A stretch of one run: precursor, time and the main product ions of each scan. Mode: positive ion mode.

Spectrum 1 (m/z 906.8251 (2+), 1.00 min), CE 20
430.9132/9999,
498.9008/9721,
566.8881/9647,
634.8755/5829,
226.9513/4414,
362.9259/4177,
702.8628/3811,
770.8500/1712,
838.8369/1592,
906.8245/1496,
974.8119/1139,
1042.7990/952,
158.9636/797,
1110.7865/663,
1178.7726/336,
294.9389/327,
567.8911/325,
499.9047/307

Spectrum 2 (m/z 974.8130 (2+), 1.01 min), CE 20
566.8879/9999,
430.9131/7255,
702.8624/6674,
634.8753/6601,
226.9512/5380,
498.9006/4174,
770.8495/3086,
362.9258/2326,
906.8242/1946,
974.8113/1861,
838.8366/1825,
1042.7982/1803,
1110.7855/1712,
1178.7719/1257,
158.9637/927,
1246.7601/793,
1314.7473/431,
1008.8046/379

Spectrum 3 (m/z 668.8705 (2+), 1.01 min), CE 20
226.9513/9999,
430.9131/7123,
362.9259/5185,
566.8877/3733,
498.9005/3213,
702.8618/2837,
634.8747/2697,
158.9638/1858,
770.8488/1282,
90.9764/763,
294.9389/642,
838.8361/403

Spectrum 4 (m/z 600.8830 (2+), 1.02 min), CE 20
226.9514/9999,
430.9132/6811,
362.9260/4934,
566.8876/2688,
498.9006/2494,
158.9638/1922,
634.8748/1274,
702.8618/912,
90.9765/818,
294.9389/666,
431.9166/233,
770.8489/222

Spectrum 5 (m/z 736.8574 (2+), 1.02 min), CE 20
226.9512/9999,
430.9129/7084,
362.9258/4834,
702.8615/4436,
566.8874/4191,
634.8745/3469,
770.8488/3203,
498.9003/3159,
838.8355/2137,
158.9637/1720,
906.8226/948,
294.9386/598,
703.8647/427,
431.9165/351,
567.8907/271,
771.8524/269,
974.8094/262,
227.9545/233

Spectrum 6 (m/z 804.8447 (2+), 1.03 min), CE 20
226.9514/9999,
430.9135/6547,
702.8629/4982,
362.9261/4606,
770.8500/4477,
838.8370/3869,
566.8882/3679,
634.8757/3254,
498.9009/2890,
906.8242/2812,
158.9638/1786,
974.8116/1388,
1042.7981/650,
294.9390/624,
703.8664/340,
771.8533/331,
839.8404/284,
1110.7844/258

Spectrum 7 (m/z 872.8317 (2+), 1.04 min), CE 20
226.9514/9999,
430.9135/5688,
770.8499/4382,
838.8369/4353,
702.8626/4272,
362.9261/4216,
906.8241/3713,
566.8881/3105,
634.8756/2751,
974.8115/2749,
498.9008/2328,
1042.7981/1958,
158.9638/1710,
1110.7852/1146,
294.9389/523,
1178.7714/388,
839.8407/253,
907.8279/238

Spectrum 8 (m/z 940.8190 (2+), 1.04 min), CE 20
226.9513/9999,
430.9135/5268,
838.8373/4116,
362.9261/4028,
906.8246/4013,
770.8502/3855,
702.8630/3557,
974.8120/3442,
1042.7988/3374,
1110.7860/2898,
566.8882/2663,
634.8757/2331,
498.9008/2080,
1178.7728/1813,
158.9637/1737,
1246.7611/945,
294.9388/572,
1314.7482/393

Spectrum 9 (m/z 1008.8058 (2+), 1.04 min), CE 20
226.9513/9999,
430.9135/4519,
1110.7861/3603,
362.9260/3564,
1042.7991/3523,
906.8247/3340,
1178.7733/3108,
974.8121/3029,
838.8372/2910,
770.8502/2820,
702.8629/2636,
1246.7614/2245,
566.8882/2031,
634.8757/1938,
498.9009/1701,
158.9637/1539,
1314.7477/1355,
1382.7350/684

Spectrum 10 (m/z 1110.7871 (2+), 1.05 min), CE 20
226.9514/9999,
702.8627/7070,
770.8499/5346,
430.9135/4484,
566.8881/4370,
838.8369/4240,
634.8755/4045,
1110.7855/3689,
1178.7721/3557,
362.9260/3183,
1042.7986/2981,
1246.7603/2751,
906.8243/2741,
974.8115/2182,
1314.7468/2153,
498.9008/2119,
158.9638/1578,
1382.7340/1577

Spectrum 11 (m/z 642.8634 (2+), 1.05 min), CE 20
242.9253/9999,
226.9514/9242,
430.9131/8778,
362.9259/5493,
566.8876/4848,
446.8871/4174,
498.9006/4160,
378.8998/3645,
634.8749/3388,
702.8616/2866,
514.8744/1991,
582.8616/1670,
158.9638/1650,
174.9378/1288,
770.8488/1144,
650.8488/1094,
106.9504/882,
310.9128/854

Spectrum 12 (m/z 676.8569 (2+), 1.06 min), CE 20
242.9252/9999,
226.9514/8627,
430.9133/8412,
362.9260/5429,
566.8878/5317,
702.8619/4502,
446.8871/4245,
634.8751/4028,
498.9006/3994,
378.8997/3916,
770.8492/2261,
582.8618/2184,
514.8745/1892,
650.8488/1498,
158.9638/1490,
718.8361/1423,
174.9378/1372,
310.9128/895

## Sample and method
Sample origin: Homo sapiens
Mass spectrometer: Thermo Orbitrap Fusion Lumos Tribrid
Study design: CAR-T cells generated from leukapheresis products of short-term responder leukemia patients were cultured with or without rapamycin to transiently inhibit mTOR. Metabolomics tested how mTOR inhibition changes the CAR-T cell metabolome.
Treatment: untreated control
Health: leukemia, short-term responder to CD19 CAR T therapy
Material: CAR-T cells
Method: reversed-phase positive mode
Title: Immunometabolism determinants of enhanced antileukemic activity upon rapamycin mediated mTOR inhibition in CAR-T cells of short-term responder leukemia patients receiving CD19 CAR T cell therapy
